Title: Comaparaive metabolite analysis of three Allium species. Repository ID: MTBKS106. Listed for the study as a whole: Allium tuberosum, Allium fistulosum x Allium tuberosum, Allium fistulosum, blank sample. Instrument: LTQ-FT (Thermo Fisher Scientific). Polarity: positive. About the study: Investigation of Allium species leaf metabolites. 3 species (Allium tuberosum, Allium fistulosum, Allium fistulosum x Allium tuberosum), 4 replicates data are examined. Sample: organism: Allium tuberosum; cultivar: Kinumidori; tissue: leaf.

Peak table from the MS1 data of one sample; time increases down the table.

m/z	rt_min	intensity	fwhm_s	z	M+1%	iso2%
378.028	26.30	2.4e4	67	-	-	-
818.414	26.30	2.1e4	14	-	-	-
264.090	26.30	1.8e4	60	-	-	-
463.254	26.33	1.0e5	7	-	-	-
445.244	26.33	4.3e4	7	-	-	-
142.098	26.33	4.2e4	16	-	-	-
198.185	26.33	2.2e4	32	-	-	-
236.184	26.36	5.7e4	69	-	-	-
1120.731	26.39	2.0e4	42	-	-	-
1118.690	26.42	1.7e4	18	-	-	-
1021.420	26.45	9.7e4	11	1	60	22
497.114	26.45	7.3e4	7	-	-	-
440.104	26.45	6.7e4	7	-	-	-
653.212	26.45	6.0e4	9	-	-	-
275.062	26.45	4.4e4	9	-	-	-
266.233	26.45	4.0e4	53	-	-	-
377.123	26.45	3.4e4	9	-	-	-
435.126	26.45	2.7e4	7	-	-	-
235.178	26.45	2.4e4	14	-	-	-
1021.392	26.45	1.9e4	7	-	-	-
1016.486	26.49	5.7e4	9	2	112	-
142.098	26.49	4.3e4	12	-	-	-
242.074	26.49	2.4e4	19	-	-	-
1123.681	26.49	1.5e4	11	-	-	-
637.205	26.51	6.1e4	7	2	70	-
282.102	26.51	5.1e4	14	-	-	-
609.240	26.51	1.7e4	48	-	-	-
861.265	26.54	9.2e4	8	1	42	-
249.206	26.54	4.3e4	114	-	-	-
198.185	26.54	2.2e4	8	-	-	-
807.364	26.57	8.0e4	12	1	53	-
810.381	26.57	3.6e4	87	-	-	-
227.983	26.57	1.8e4	44	-	-	-
818.415	26.57	1.4e4	9	-	-	-
486.085	26.62	6.1e4	9	-	-	-
411.060	26.62	2.8e4	10	-	-	-
142.097	26.65	4.6e4	44	-	-	-
481.228	26.65	3.7e4	11	-	-	-
224.186	26.65	2.5e4	16	-	-	-
437.238	26.69	1.0e5	11	-	-	-
541.281	26.69	3.1e4	7	-	-	-
491.158	26.69	3.0e4	9	-	-	-
207.159	26.69	2.7e4	7	-	-	-
589.322	26.69	1.5e4	11	-	-	-
575.161	26.72	1.8e4	9	-	-	-
269.811	26.78	2.1e4	16	-	-	-
419.191	26.78	1.8e4	14	-	-	-
282.102	26.81	3.8e4	13	-	-	-
207.159	26.83	3.5e4	8	-	-	-
347.085	26.83	1.8e4	32	-	-	-
382.029	26.86	2.4e4	61	-	-	-
1103.703	26.89	2.7e4	72	-	-	-
818.412	26.89	2.0e4	112	-	-	-
389.112	26.89	1.9e4	49	-	-	-
282.101	26.92	6.0e4	11	-	-	-
266.232	26.92	3.5e4	22	-	-	-
436.218	26.92	2.6e4	9	-	-	-
514.137	26.95	3.9e4	7	-	-	-
185.012	26.95	3.0e4	9	-	-	-
226.039	26.95	3.0e4	7	-	-	-
611.168	26.95	1.4e4	12	-	-	-
605.317	26.98	3.4e4	11	-	-	-
301.042	26.98	3.0e4	9	-	-	-
227.983	26.98	1.5e4	50	-	-	-
224.012	27.01	6.0e4	40	-	-	-
807.345	27.01	3.3e4	11	-	-	-
610.260	27.04	1.8e4	10	-	-	-
485.238	27.08	4.9e4	8	-	-	-
557.167	27.08	2.1e4	11	-	-	-
269.809	27.08	1.9e4	31	-	-	-
198.185	27.08	1.9e4	33	-	-	-
235.176	27.08	1.7e4	48	-	-	-
558.920	27.08	1.5e4	42	-	-	-
437.238	27.11	2.8e4	13	-	-	-
505.264	27.11	2.5e4	13	-	-	-
539.626	27.11	2.3e4	35	-	-	-
949.372	27.14	5.6e4	8	-	-	-
359.743	27.17	1.7e4	21	-	-	-
499.058	27.17	1.6e4	11	-	-	-
541.281	27.21	3.0e4	23	-	-	-
818.914	27.21	1.9e4	60	-	-	-
558.585	27.24	3.3e4	11	-	-	-
411.060	27.24	2.1e4	11	-	-	-
610.305	27.24	1.6e4	129	-	-	-
811.386	27.24	1.5e4	13	-	-	-
539.619	27.27	2.2e4	74	-	-	-
356.189	27.30	8.0e4	7	-	-	-
380.036	27.30	1.8e4	63	-	-	-
142.098	27.33	4.1e4	13	-	-	-
264.090	27.33	1.8e4	37	-	-	-
586.322	27.39	9.2e4	19	1	27	-
376.042	27.39	5.0e4	68	-	-	-
142.097	27.39	4.3e4	15	-	-	-
381.035	27.39	3.8e4	187	-	-	-
983.414	27.39	3.3e4	9	-	-	-
893.346	27.42	4.7e4	9	1	48	-
810.934	27.42	4.0e4	83	-	-	-
562.322	27.45	3.5e4	17	-	-	-
239.212	27.45	1.8e4	17	-	-	-
224.012	27.48	5.8e4	42	-	-	-
